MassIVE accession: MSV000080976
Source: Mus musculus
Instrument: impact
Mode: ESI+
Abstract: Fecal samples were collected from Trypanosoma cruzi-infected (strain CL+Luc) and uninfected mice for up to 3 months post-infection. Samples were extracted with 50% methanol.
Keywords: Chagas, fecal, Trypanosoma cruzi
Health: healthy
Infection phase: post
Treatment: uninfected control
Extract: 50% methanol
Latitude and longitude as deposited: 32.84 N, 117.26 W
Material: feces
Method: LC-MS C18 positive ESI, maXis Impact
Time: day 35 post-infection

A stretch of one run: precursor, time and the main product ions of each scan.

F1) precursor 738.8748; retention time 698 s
117.0961: 100; 467.3136: 88; 409.2700: 84; 389.2521: 80; 431.2812: 78; 460.2995: 78; 447.2918: 77; 433.2833: 72; 402.2625: 72; 175.1365: 66; 496.3344: 66; 723.4850: 64; 525.3516: 64; 735.8401: 64; 438.2891: 64; 721.1638: 63; 735.5024: 63; 505.3361: 59; 736.7397: 59; 621.4179: 59; 736.1721: 58; 736.9962: 57; 491.3249: 57; 186.1280: 55; 489.3223: 53; 380.2482: 52; 679.4626: 51; 375.2362: 47

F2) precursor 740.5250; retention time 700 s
117.0951: 100; 431.2820: 97; 737.4952: 95; 460.3007: 93; 409.2675: 93; 489.3253: 92; 467.3078: 82; 518.3427: 81; 679.4568: 76; 438.2884: 76; 723.4863: 72; 496.3309: 68; 525.3539: 67; 175.1363: 65; 447.2935: 63; 433.2787: 62; 621.4173: 62; 491.3234: 61; 607.4017: 60; 505.3348: 59; 547.3615: 58; 389.2522: 57; 380.2497: 56; 665.4455: 55; 563.3785: 55; 402.2603: 55; 576.3884: 53; 496.8336: 52

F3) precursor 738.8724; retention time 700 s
117.0957: 100; 438.2913: 76; 736.7371: 76; 431.2832: 75; 460.3000: 75; 175.1363: 74; 518.3420: 74; 447.2939: 73; 467.3101: 72; 496.3308: 72; 505.3335: 70; 679.4592: 69; 402.2605: 68; 621.4149: 68; 433.2782: 64; 665.4421: 64; 489.3203: 63; 389.2518: 59; 549.3616: 59; 563.3740: 59; 491.3192: 58; 375.2340: 56; 380.2477: 56; 496.8328: 54; 409.2664: 53; 723.4849: 53; 525.3501: 52; 736.4895: 51

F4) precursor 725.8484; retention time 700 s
706.4860: 100; 706.1481: 80; 706.8214: 53; 496.3305: 31; 438.2894: 28; 409.2675: 26; 467.3101: 26; 447.2917: 23; 679.4611: 21; 505.3342: 18; 707.1539: 17; 563.3753: 17; 380.2471: 17; 621.4210: 17; 467.8092: 16; 525.3502: 16; 389.2517: 16; 175.1361: 14; 117.0955: 13; 554.3715: 13; 186.1283: 12; 409.7708: 12; 313.2010: 11; 496.8323: 10; 438.7882: 10; 722.4871: 9; 525.8550: 9; 233.1774: 9

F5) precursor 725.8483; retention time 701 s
706.1503: 100; 706.4838: 97; 706.8185: 50; 409.2680: 41; 496.3299: 41; 467.3102: 39; 438.2909: 38; 525.3506: 33; 505.3344: 32; 679.4575: 32; 621.4161: 31; 447.2922: 31; 117.0944: 30; 389.2512: 26; 380.2470: 24; 707.1545: 23; 563.3764: 22; 583.3935: 21; 554.3741: 20; 496.8318: 20; 438.7915: 19; 175.1375: 17; 467.8105: 17; 409.7716: 16; 525.8509: 15; 186.1285: 14; 87.0491: 14; 351.2287: 14

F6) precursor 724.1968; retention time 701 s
721.1598: 100; 720.8264: 77; 721.4930: 76; 706.1502: 67; 706.4832: 59; 447.2923: 51; 438.2892: 47; 721.8293: 43; 467.3104: 38; 505.3341: 37; 496.3304: 37; 389.2503: 36; 409.2692: 35; 621.4167: 34; 563.3767: 34; 117.0949: 31; 679.4597: 28; 706.8185: 27; 175.1357: 26; 467.8125: 26; 380.2477: 26; 525.3516: 22; 722.2313: 21; 583.3896: 21; 186.1274: 20; 233.1773: 19; 313.1992: 18; 722.4841: 18

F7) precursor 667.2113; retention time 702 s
497.3209: 100; 555.3640: 90; 468.3051: 88; 410.2599: 86; 504.3304: 80; 577.3789: 80; 446.2885: 78; 475.3085: 74; 526.3472: 74; 461.2913: 73; 482.3144: 72; 117.0944: 70; 417.2622: 70; 533.3490: 69; 453.2954: 68; 226.9517: 67; 570.3678: 67; 663.6874: 67; 511.3358: 66; 664.4413: 63; 663.9334: 62; 449.2708: 61; 591.3871: 60; 87.0490: 60; 584.3915: 59; 562.3615: 59; 490.3131: 58; 512.3271: 58

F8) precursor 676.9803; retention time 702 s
117.0958: 100; 461.2970: 99; 675.4496: 90; 548.3535: 89; 175.1364: 81; 673.9506: 79; 447.2830: 76; 674.6964: 75; 453.2972: 71; 497.3217: 70; 133.0915: 65; 197.1173: 65; 115.0775: 64; 490.3174: 64; 504.3330: 62; 396.2370: 62; 584.3771: 59; 157.1268: 59; 177.1168: 56; 438.2899: 56; 656.4362: 55; 475.8107: 53; 349.1854: 52; 581.3483: 52; 595.3671: 51; 233.1773: 51; 186.1274: 51; 598.8939: 50

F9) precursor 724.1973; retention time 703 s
721.1630: 100; 467.3097: 95; 438.2902: 94; 505.3349: 87; 409.2700: 86; 447.2956: 85; 679.4620: 77; 706.4872: 76; 525.3516: 75; 389.2530: 74; 706.1514: 73; 721.4944: 72; 563.3787: 72; 621.4189: 67; 720.8256: 64; 496.3335: 61; 117.0957: 60; 380.2492: 56; 186.1278: 50; 554.3730: 46; 175.1367: 43; 438.7909: 41; 409.7704: 41; 525.8573: 39; 157.1263: 39; 496.8344: 38; 467.8124: 38; 351.2285: 37

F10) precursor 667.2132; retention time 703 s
497.3240: 100; 226.9558: 100; 446.2861: 88; 388.2479: 80; 395.2519: 74; 620.4120: 64; 475.3144: 63; 417.2640: 60; 439.2854: 59; 540.3577: 59; 483.3084: 55; 405.2505: 53; 410.2613: 52; 359.2287: 51; 99.0861: 50; 526.3474: 50; 504.3260: 50; 468.3006: 49; 117.0959: 49; 460.3018: 48; 490.3145: 48; 555.8671: 48; 591.3878: 48; 158.9684: 47; 584.3815: 47; 511.3408: 46; 432.2699: 46; 489.3203: 45

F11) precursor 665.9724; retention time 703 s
226.9553: 100; 663.4435: 64; 497.3249: 63; 511.3380: 54; 562.3671: 53; 439.2792: 52; 663.6909: 47; 133.0930: 43; 453.2987: 42; 490.3113: 40; 599.3936: 39; 663.9440: 38; 117.0962: 38; 505.3312: 36; 417.7704: 34; 548.3615: 34; 158.9676: 34; 540.3572: 33; 395.2505: 33; 584.3825: 33; 461.2876: 32; 417.2651: 32; 577.3812: 32; 475.3112: 32; 482.8206: 32; 584.8865: 29; 627.4199: 29; 477.3016: 29

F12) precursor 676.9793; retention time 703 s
117.0955: 100; 656.4431: 96; 133.0913: 84; 675.4468: 84; 674.9531: 79; 482.3131: 67; 518.3442: 65; 555.3683: 60; 489.3210: 60; 505.3350: 58; 533.3517: 57; 540.3665: 52; 447.2904: 51; 373.2422: 49; 576.3862: 48; 460.2960: 48; 583.3958: 47; 175.1376: 47; 549.3490: 46; 658.9442: 46; 482.8256: 46; 569.3778: 46; 563.3717: 44; 87.0501: 44; 389.2463: 42; 417.2666: 41; 377.2148: 40; 439.2811: 40

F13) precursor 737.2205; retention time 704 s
431.2829: 100; 438.2904: 94; 460.3035: 93; 467.3095: 93; 489.3252: 91; 518.3436: 89; 447.2944: 85; 117.0957: 84; 409.2698: 84; 433.2788: 79; 402.2614: 76; 389.2523: 76; 496.3337: 75; 679.4583: 74; 723.4913: 73; 621.4178: 69; 505.3360: 69; 563.3769: 69; 547.3659: 67; 380.2472: 62; 665.4444: 60; 525.3560: 60; 491.3246: 60; 175.1373: 57; 549.3642: 54; 373.2417: 53; 313.2011: 53; 496.8340: 52

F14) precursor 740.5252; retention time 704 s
460.3023: 100; 438.2908: 91; 489.3210: 89; 431.2808: 84; 467.3126: 83; 737.5004: 77; 409.2693: 77; 496.3310: 77; 117.0960: 75; 447.2943: 73; 402.2603: 73; 518.3448: 72; 679.4586: 62; 621.4183: 59; 433.2795: 57; 723.4855: 56; 665.4453: 55; 389.2523: 55; 505.3363: 54; 373.2404: 51; 380.2488: 51; 547.3640: 51; 563.3751: 50; 491.3185: 48; 175.1369: 47; 489.8255: 44; 549.3615: 43; 576.3859: 43

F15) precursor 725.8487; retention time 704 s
438.2895: 100; 467.3109: 100; 409.2705: 86; 496.3318: 78; 447.2941: 74; 679.4617: 70; 505.3363: 67; 621.4180: 65; 525.3533: 62; 389.2527: 61; 380.2488: 56; 563.3770: 53; 467.8133: 52; 554.3721: 52; 496.8328: 46; 117.0960: 46; 438.7909: 42; 175.1369: 38; 706.4831: 38; 409.7717: 36; 706.1520: 36; 351.2279: 36; 186.1285: 35; 525.8535: 35; 583.3937: 33; 554.8765: 29; 371.2429: 28; 157.1078: 28

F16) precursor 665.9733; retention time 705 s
226.9559: 100; 663.6895: 57; 475.3102: 55; 577.3761: 54; 117.0967: 51; 395.2553: 49; 511.3316: 48; 663.9427: 47; 663.4481: 47; 505.3344: 47; 409.2686: 46; 490.3150: 46; 453.2913: 45; 461.2914: 45; 540.3585: 44; 447.2829: 44; 389.2496: 43; 439.2796: 41; 133.0912: 41; 598.4004: 40; 548.3462: 40; 555.3755: 40; 366.2308: 39; 157.1263: 38; 424.2753: 38; 175.1354: 38; 381.2356: 38; 584.3821: 38

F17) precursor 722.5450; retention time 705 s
438.2906: 100; 467.3108: 96; 409.2698: 85; 496.3314: 78; 447.2938: 77; 505.3350: 71; 621.4198: 69; 389.2527: 68; 679.4584: 67; 525.3516: 65; 380.2488: 53; 117.0956: 50; 563.3793: 49; 175.1372: 49; 438.7916: 49; 554.3734: 45; 496.8324: 41; 467.8120: 41; 525.8546: 37; 186.1275: 35; 583.3967: 35; 233.1777: 33; 351.2281: 32; 680.4644: 31; 409.7709: 30; 554.8770: 27; 371.2430: 26; 157.1082: 26

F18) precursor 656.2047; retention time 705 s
417.2668: 100; 526.3404: 93; 555.3659: 86; 99.0848: 86; 395.2587: 86; 424.2810: 86; 482.3182: 83; 446.2856: 80; 548.3667: 77; 133.0917: 72; 497.3170: 71; 497.8206: 68; 419.2617: 66; 576.3845: 66; 511.3318: 65; 533.3476: 65; 653.4342: 65; 467.3028: 64; 591.3885: 64; 577.3773: 64; 519.3389: 63; 512.3394: 62; 117.0934: 60; 388.2434: 59; 504.3232: 59; 540.3633: 58; 490.3158: 58; 569.3821: 57

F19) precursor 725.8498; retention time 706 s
467.3110: 100; 679.4616: 99; 409.2701: 96; 438.2889: 96; 496.3317: 94; 447.2941: 93; 525.3524: 91; 621.4187: 85; 505.3358: 81; 380.2487: 75; 389.2527: 71; 563.3781: 67; 496.8333: 64; 438.7918: 63; 117.0958: 60; 467.8110: 59; 554.3710: 52; 525.8550: 52; 351.2274: 51; 409.7714: 49; 175.1363: 40; 186.1282: 38; 554.8734: 36; 371.2449: 35; 680.4647: 35; 583.3925: 31; 233.1781: 30; 313.2014: 30

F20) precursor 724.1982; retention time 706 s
438.2894: 100; 447.2950: 95; 679.4594: 93; 467.3100: 92; 409.2687: 79; 621.4182: 77; 389.2513: 75; 496.3316: 75; 505.3358: 73; 563.3765: 72; 380.2488: 69; 525.3532: 65; 117.0954: 62; 175.1363: 57; 496.8329: 56; 554.3741: 53; 467.8127: 50; 438.7911: 46; 186.1277: 41; 409.7687: 39; 680.4647: 36; 525.8528: 36; 351.2282: 35; 233.1787: 33; 157.1254: 31; 313.2000: 30; 380.7507: 30; 583.3939: 30

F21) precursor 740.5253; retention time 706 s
431.2810: 100; 460.3025: 96; 409.2696: 90; 447.2930: 86; 438.2902: 86; 489.3232: 82; 518.3430: 82; 117.0952: 81; 737.4995: 80; 467.3099: 73; 433.2780: 73; 679.4601: 71; 402.2605: 70; 723.4863: 68; 175.1365: 68; 389.2529: 66; 525.3502: 64; 547.3657: 63; 496.3308: 62; 621.4165: 61; 665.4451: 61; 373.2399: 58; 380.2489: 57; 460.8031: 51; 375.2365: 51; 576.3852: 48; 489.8255: 47; 607.4028: 47

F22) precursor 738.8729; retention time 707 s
460.3045: 100; 489.3247: 90; 467.3091: 87; 402.2620: 83; 431.2809: 83; 175.1365: 82; 117.0950: 80; 447.2952: 77; 679.4659: 72; 723.4875: 72; 518.3434: 71; 438.2905: 71; 389.2519: 71; 505.3329: 69; 409.2674: 69; 736.9930: 65; 433.2798: 65; 547.3655: 64; 665.4453: 62; 496.3282: 62; 491.3208: 61; 736.7344: 59; 525.3502: 58; 563.3754: 58; 549.3589: 55; 607.4005: 53; 375.2379: 52; 489.8260: 51

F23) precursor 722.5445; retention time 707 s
467.3109: 100; 438.2898: 92; 409.2691: 89; 496.3312: 86; 447.2945: 83; 525.3517: 73; 679.4601: 67; 389.2529: 64; 505.3359: 63; 621.4192: 59; 563.3781: 58; 380.2485: 57; 117.0953: 54; 496.8322: 44; 554.3751: 44; 438.7907: 42; 467.8134: 40; 525.8555: 39; 186.1278: 38; 175.1365: 35; 583.3930: 34; 351.2274: 34; 554.8741: 30; 409.7724: 30; 371.2431: 28; 313.2019: 27; 233.1772: 27; 157.1080: 25

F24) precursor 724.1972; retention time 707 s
438.2923: 100; 447.2942: 89; 679.4607: 89; 505.3367: 80; 409.2699: 80; 467.3109: 79; 496.3329: 73; 621.4186: 71; 389.2526: 67; 525.3525: 64; 563.3770: 60; 117.0953: 58; 380.2480: 54; 467.8123: 49; 175.1371: 48; 438.7924: 46; 554.3751: 41; 525.8536: 39; 496.8339: 35; 409.7704: 35; 186.1275: 34; 680.4652: 32; 371.2429: 31; 351.2289: 31; 583.3964: 30; 157.1082: 28; 554.8743: 28; 233.1786: 27

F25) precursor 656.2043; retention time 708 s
569.8794: 100; 526.3447: 92; 482.3217: 91; 540.3546: 89; 519.3380: 87; 651.4282: 84; 438.2908: 83; 467.3096: 80; 555.3636: 80; 504.3311: 80; 395.2536: 78; 489.3227: 77; 446.2893: 77; 547.3604: 77; 577.8749: 75; 496.3376: 74; 447.2876: 70; 569.3802: 65; 361.2227: 65; 497.3232: 64; 533.3509: 62; 460.3004: 62; 402.2580: 61; 476.3000: 61; 133.0913: 60; 175.1362: 59; 511.8389: 59; 584.3928: 59

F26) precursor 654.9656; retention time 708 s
540.3608: 100; 226.9546: 98; 438.2878: 95; 482.3157: 82; 117.0970: 80; 490.3233: 75; 446.2860: 73; 606.4012: 73; 467.3122: 69; 461.2980: 65; 431.2803: 64; 447.2933: 64; 651.4266: 64; 652.4305: 64; 403.2534: 63; 652.6901: 62; 388.2452: 61; 533.3571: 60; 133.0901: 60; 439.2819: 60; 519.3394: 60; 569.3751: 59; 424.2727: 57; 547.3576: 56; 405.2496: 56; 554.3682: 55; 591.3908: 55; 497.3217: 54

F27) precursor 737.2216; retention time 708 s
489.3244: 100; 460.3043: 99; 438.2921: 92; 467.3133: 89; 431.2817: 88; 402.2626: 87; 496.3306: 86; 117.0963: 79; 447.2929: 77; 433.2778: 76; 518.3448: 74; 409.2704: 71; 380.2494: 71; 547.3652: 68; 621.4188: 68; 175.1373: 66; 723.4858: 64; 389.2537: 61; 431.7824: 58; 525.3523: 57; 679.4606: 56; 665.4449: 55; 505.3342: 50; 375.2357: 50; 563.3801: 50; 554.3750: 49; 373.2407: 48; 549.3660: 48

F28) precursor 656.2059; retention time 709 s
424.2795: 100; 525.3524: 96; 467.3051: 91; 505.3286: 90; 496.3276: 80; 453.2903: 79; 482.3138: 76; 402.2563: 74; 409.2621: 73; 431.2807: 71; 548.3649: 69; 540.3580: 67; 526.3330: 66; 417.2670: 66; 519.3293: 64; 438.2897: 64; 569.3793: 63; 374.2290: 62; 541.3585: 61; 460.3030: 60; 651.4245: 58; 562.3781: 57; 584.3848: 56; 419.2610: 56; 460.8104: 56; 496.8313: 53; 504.3265: 51; 511.3356: 51

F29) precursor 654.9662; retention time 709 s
496.3281: 100; 438.2907: 97; 540.3567: 94; 395.2520: 90; 453.2914: 86; 431.2845: 84; 489.3149: 81; 576.3828: 79; 467.3090: 77; 482.3178: 77; 569.3771: 73; 609.3817: 72; 389.2527: 71; 380.2513: 70; 349.1864: 69; 216.9260: 68; 518.3404: 68; 226.9541: 68; 117.0955: 65; 653.4003: 64; 373.2502: 63; 366.2304: 62; 433.2777: 62; 592.3826: 62; 534.3401: 61; 490.3165: 60; 570.3854: 60

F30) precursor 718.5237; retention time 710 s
447.2939: 100; 409.2704: 94; 467.3107: 91; 438.2904: 87; 505.3375: 82; 563.3756: 72; 679.4604: 70; 175.1373: 69; 496.3326: 68; 621.4196: 65; 389.2529: 62; 117.0958: 59; 380.2503: 58; 525.3527: 56; 714.9794: 43; 554.3707: 41; 351.2267: 37; 157.1270: 35; 233.1780: 35; 467.8146: 35; 438.7925: 35; 715.2270: 34; 583.3943: 33; 496.8346: 31; 186.1276: 30; 99.0846: 30; 115.0796: 27; 331.2126: 25

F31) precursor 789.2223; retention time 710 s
740.5074: 100; 467.3144: 83; 446.2853: 83; 475.3089: 78; 504.3272: 75; 725.5009: 72; 725.8383: 69; 740.1717: 68; 447.2945: 65; 496.3331: 63; 438.2851: 63; 679.4567: 61; 417.2649: 61; 117.0960: 60; 505.3371: 57; 726.1648: 52; 409.2733: 50; 533.3473: 49; 388.2453: 48; 562.3709: 47; 563.3749: 46; 525.3521: 44; 737.5032: 42; 695.4522: 42; 591.3925: 42; 621.4199: 42; 359.2254: 41; 380.2486: 40

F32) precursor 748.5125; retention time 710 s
725.8326: 100; 725.4991: 87; 726.1681: 70; 726.5007: 37; 726.8382: 14; 744.8382: 7; 745.5065: 6; 745.1791: 5; 727.1730: 5; 745.8381: 3; 727.5020: 2; 746.1621: 2; 726.0076: 2; 87.0475: 1; 226.9559: 1; 703.7250: 1; 725.3199: 1

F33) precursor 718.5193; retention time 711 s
447.2939: 100; 438.2904: 82; 467.3116: 81; 505.3357: 78; 409.2708: 74; 679.4624: 73; 117.0960: 72; 563.3786: 72; 621.4194: 69; 496.3330: 69; 389.2531: 69; 380.2500: 55; 525.3538: 55; 175.1370: 54; 554.3760: 46; 714.9781: 40; 233.1800: 39; 157.1261: 35; 715.2349: 34; 583.3945: 33; 313.2019: 33; 467.8123: 33; 99.0859: 32; 496.8336: 31; 409.7729: 31; 87.0491: 26; 448.2991: 26; 351.2290: 26

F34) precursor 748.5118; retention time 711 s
725.8351: 100; 725.5002: 81; 726.1716: 66; 726.5042: 36; 726.8374: 14; 745.1735: 8; 744.8378: 7; 727.1740: 6; 745.5093: 5; 745.8467: 3; 726.0577: 2; 746.1757: 2; 725.3880: 2; 744.5128: 1; 746.5076: 1; 726.2705: 1; 726.4319: 1; 226.9554: 1; 725.1653: 1; 725.9412: 1

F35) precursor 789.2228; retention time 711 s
446.2912: 100; 533.3533: 83; 475.3104: 80; 117.0957: 78; 504.3337: 78; 505.3344: 77; 438.2896: 75; 447.2963: 71; 99.0856: 70; 496.3325: 70; 467.3123: 69; 740.5069: 67; 725.5033: 66; 562.3727: 65; 409.2695: 64; 679.4606: 64; 157.1273: 62; 417.2665: 62; 725.8288: 59; 737.5029: 58; 525.3494: 58; 740.1747: 57; 446.7903: 54; 753.4935: 53; 475.8108: 52; 563.3780: 51; 621.4197: 51; 554.3760: 50

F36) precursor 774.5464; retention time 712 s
725.8334: 100; 725.4996: 74; 726.1724: 59; 117.0963: 39; 453.2953: 37; 726.5045: 28; 496.3326: 27; 737.5034: 26; 438.2901: 25; 467.3080: 25; 409.2677: 23; 525.3539: 23; 424.2744: 23; 447.2944: 22; 482.3162: 22; 366.2319: 21; 505.3389: 19; 99.0874: 19; 496.8333: 19; 511.3417: 18; 569.3786: 18; 438.7937: 18; 563.3810: 18; 679.4633: 18; 767.5136: 18; 186.1291: 17; 87.0497: 17; 157.1278: 17

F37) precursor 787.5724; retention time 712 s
175.1373: 100; 504.3297: 68; 233.1808: 65; 447.2953: 63; 117.0954: 60; 505.3346: 58; 737.5012: 57; 438.2910: 57; 740.5170: 56; 740.1797: 56; 475.3065: 53; 467.3120: 52; 446.2890: 52; 562.3707: 52; 409.2691: 49; 621.4177: 49; 679.4584: 48; 725.8409: 47; 563.3772: 46; 460.3074: 45; 133.0895: 45; 99.0854: 43; 496.3327: 43; 417.2681: 42; 784.5242: 42; 533.8531: 42; 753.5125: 41; 725.4966: 40

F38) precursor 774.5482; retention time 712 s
725.8394: 100; 725.5012: 85; 726.1736: 64; 409.2711: 35; 453.2983: 33; 540.3579: 32; 726.5047: 31; 511.3393: 28; 482.3183: 28; 467.3136: 27; 737.5090: 27; 447.2965: 27; 525.3542: 26; 395.2554: 25; 117.0962: 25; 569.3833: 24; 621.4200: 22; 424.2782: 21; 496.3359: 21; 453.7996: 21; 99.0854: 21; 175.1379: 20; 186.1285: 20; 554.3728: 19; 366.2366: 19; 419.2649: 19; 679.4615: 19; 424.7790: 18

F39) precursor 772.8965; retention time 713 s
725.8359: 100; 725.5035: 98; 726.1727: 68; 482.3171: 47; 453.2961: 44; 511.3372: 43; 117.0964: 43; 395.2542: 40; 175.1368: 40; 438.2939: 37; 737.5018: 36; 726.5039: 35; 467.3117: 35; 424.2759: 35; 767.5165: 33; 679.4664: 33; 621.4207: 31; 389.2563: 30; 380.2526: 30; 409.2712: 30; 540.3599: 29; 447.2950: 29; 511.8427: 28; 525.3541: 28; 496.3351: 28; 361.2266: 27; 569.3845: 26; 157.1266: 25

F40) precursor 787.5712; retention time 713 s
175.1384: 100; 117.0965: 95; 737.5083: 78; 417.2713: 77; 447.2967: 74; 475.3129: 73; 740.5146: 65; 467.3144: 65; 725.5014: 64; 533.3534: 64; 157.1263: 63; 621.4158: 61; 679.4616: 60; 785.5184: 57; 563.3791: 56; 446.2896: 56; 438.2964: 53; 505.3374: 53; 504.3329: 50; 562.3659: 50; 99.0861: 48; 591.3991: 48; 467.8099: 48; 482.3199: 47; 388.2449: 46; 380.2464: 45; 463.2924: 44; 726.1700: 44

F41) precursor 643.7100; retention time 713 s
640.9213: 100; 640.4098: 82; 641.4205: 62; 447.2973: 46; 518.3473: 45; 424.2778: 43; 467.3136: 43; 175.1376: 42; 525.3566: 42; 490.3204: 41; 641.9297: 41; 117.0956: 35; 489.3280: 35; 389.2506: 35; 555.3795: 34; 388.2466: 32; 438.2882: 32; 511.3410: 32; 583.4012: 32; 438.7885: 32; 483.3127: 32; 540.8581: 30; 373.2505: 30; 89.0644: 29; 623.4028: 29; 409.2726: 29; 489.8259: 28; 496.8386: 28

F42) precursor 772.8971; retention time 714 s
725.8357: 100; 725.5020: 82; 726.1668: 73; 175.1375: 45; 424.2775: 40; 453.2965: 39; 482.3179: 38; 467.3117: 37; 395.2552: 35; 679.4617: 33; 540.3553: 33; 117.0957: 30; 157.1269: 29; 409.2717: 29; 477.3095: 29; 482.8205: 28; 726.5037: 28; 233.1777: 27; 621.4172: 27; 737.5087: 27; 525.3558: 26; 419.2659: 26; 99.0852: 26; 438.2910: 25; 769.5264: 25; 496.3352: 24; 651.4374: 24; 563.3810: 23

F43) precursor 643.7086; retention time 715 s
640.9201: 100; 640.4161: 70; 641.4196: 49; 409.2706: 43; 431.2847: 40; 518.3464: 40; 525.8542: 40; 547.3666: 40; 570.8739: 38; 583.3988: 38; 496.3328: 37; 554.3747: 37; 489.3184: 37; 447.2922: 34; 483.3102: 34; 117.0962: 34; 641.6829: 34; 99.0859: 33; 599.3867: 33; 389.2491: 32; 460.8066: 31; 439.2831: 31; 584.3958: 30; 641.9274: 30; 525.3593: 29; 505.3293: 28; 512.3290: 28; 547.8671: 28

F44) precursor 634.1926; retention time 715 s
226.9552: 100; 158.9676: 44; 631.4019: 40; 90.9830: 25; 569.3842: 22; 388.2455: 22; 631.4487: 21; 562.8758: 20; 496.3300: 20; 438.2949: 19; 489.8219: 18; 511.3376: 17; 373.2434: 16; 409.2727: 16; 475.3026: 15; 548.3635: 15; 447.2958: 15; 555.3714: 15; 460.3022: 15; 482.3081: 15; 403.2526: 14; 570.3803: 14; 591.4022: 14; 490.3140: 14; 489.3281: 14; 533.3446: 14; 496.8366: 14; 554.8781: 14

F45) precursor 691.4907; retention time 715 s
689.4561: 100; 689.2104: 81; 688.9613: 63; 117.0968: 48; 555.3633: 39; 689.7203: 37; 468.3042: 36; 584.3823: 33; 689.9629: 33; 467.3129: 32; 410.2584: 32; 678.2043: 31; 175.1369: 30; 688.4644: 29; 467.8146: 29; 496.3373: 28; 453.2964: 26; 504.3337: 26; 526.3461: 25; 483.3052: 25; 541.3469: 25; 584.8857: 25; 216.9292: 25; 490.3197: 25; 526.8443: 24; 655.9479: 24; 671.4467: 24; 177.1173: 23

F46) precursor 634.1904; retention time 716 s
226.9556: 100; 631.4122: 43; 158.9680: 35; 632.4150: 32; 489.3216: 30; 467.3127: 23; 389.2558: 22; 90.9820: 21; 525.3600: 19; 438.2901: 17; 511.3347: 17; 87.0489: 16; 482.8167: 16; 562.3786: 15; 554.8749: 15; 402.2640: 15; 548.3585: 15; 496.3278: 14; 555.3741: 14; 591.3932: 13; 613.4133: 13; 526.3446: 13; 490.8249: 13; 99.0838: 12; 410.2644: 12; 583.8904: 12

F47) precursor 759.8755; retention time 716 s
740.1783: 100; 467.3117: 95; 489.3243: 92; 460.3070: 89; 438.2948: 83; 431.2825: 82; 117.0952: 74; 518.3474: 63; 409.2702: 62; 175.1376: 60; 233.1769: 56; 740.5139: 56; 496.8344: 56; 447.2967: 55; 402.2614: 55; 489.8282: 55; 737.5059: 54; 740.8465: 53; 723.4855: 51; 757.0003: 50; 554.3748: 50; 679.4635: 50; 380.2461: 48; 496.3308: 48; 547.3653: 48; 621.4232: 46; 389.2519: 44; 157.1245: 44

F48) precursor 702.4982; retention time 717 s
226.9537: 100; 409.2699: 48; 117.0950: 46; 698.9515: 38; 699.4569: 38; 684.4681: 38; 563.3671: 37; 681.9623: 37; 684.7232: 33; 533.3474: 32; 175.1373: 29; 467.3133: 28; 435.2584: 26; 447.2854: 26; 684.9717: 24; 460.2978: 24; 519.3381: 24; 504.3191: 24; 99.0852: 23; 133.0914: 23; 417.2597: 23; 554.3740: 23; 679.4678: 22; 671.4447: 22; 186.1282: 22; 377.2134: 22; 490.3113: 22; 548.3581: 22

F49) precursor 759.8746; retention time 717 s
431.2825: 100; 460.3001: 89; 496.3288: 81; 467.3115: 81; 525.3539: 78; 518.3485: 72; 740.5121: 72; 117.0943: 71; 438.2930: 70; 489.3254: 69; 380.2503: 62; 740.1855: 62; 447.2978: 61; 737.5047: 61; 547.3637: 58; 186.1297: 58; 491.3211: 56; 375.2410: 54; 505.3412: 54; 433.2781: 52; 402.2642: 51; 467.8165: 50; 679.4627: 50; 438.7941: 47; 175.1387: 45; 723.4873: 45; 554.3726: 44; 489.8286: 42

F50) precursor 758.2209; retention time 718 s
431.2857: 100; 117.0956: 98; 737.5026: 98; 460.3048: 94; 496.3348: 83; 756.5009: 82; 409.2708: 81; 467.3163: 81; 447.2948: 79; 402.2634: 78; 525.3517: 77; 489.3251: 75; 175.1370: 73; 491.3192: 73; 754.8466: 69; 563.3776: 67; 547.3670: 66; 505.3417: 64; 438.2910: 62; 389.2495: 61; 755.1893: 59; 665.4474: 59; 723.4847: 58; 755.5182: 56; 621.4167: 54; 740.5055: 54; 233.1798: 53; 518.3447: 53

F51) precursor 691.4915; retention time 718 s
689.4632: 100; 117.0957: 82; 689.2086: 77; 446.2871: 66; 157.1287: 64; 505.3338: 62; 496.3338: 59; 688.9667: 55; 439.2840: 51; 226.9557: 51; 425.2674: 45; 216.9239: 45; 438.2903: 44; 562.3691: 44; 233.1786: 43; 598.4109: 42; 613.4062: 42; 438.7922: 41; 475.3091: 40; 671.4560: 40; 389.2467: 40; 391.2331: 40; 533.3550: 40; 641.4365: 40; 388.2425: 39; 482.8203: 38; 689.7141: 38; 115.0811: 38
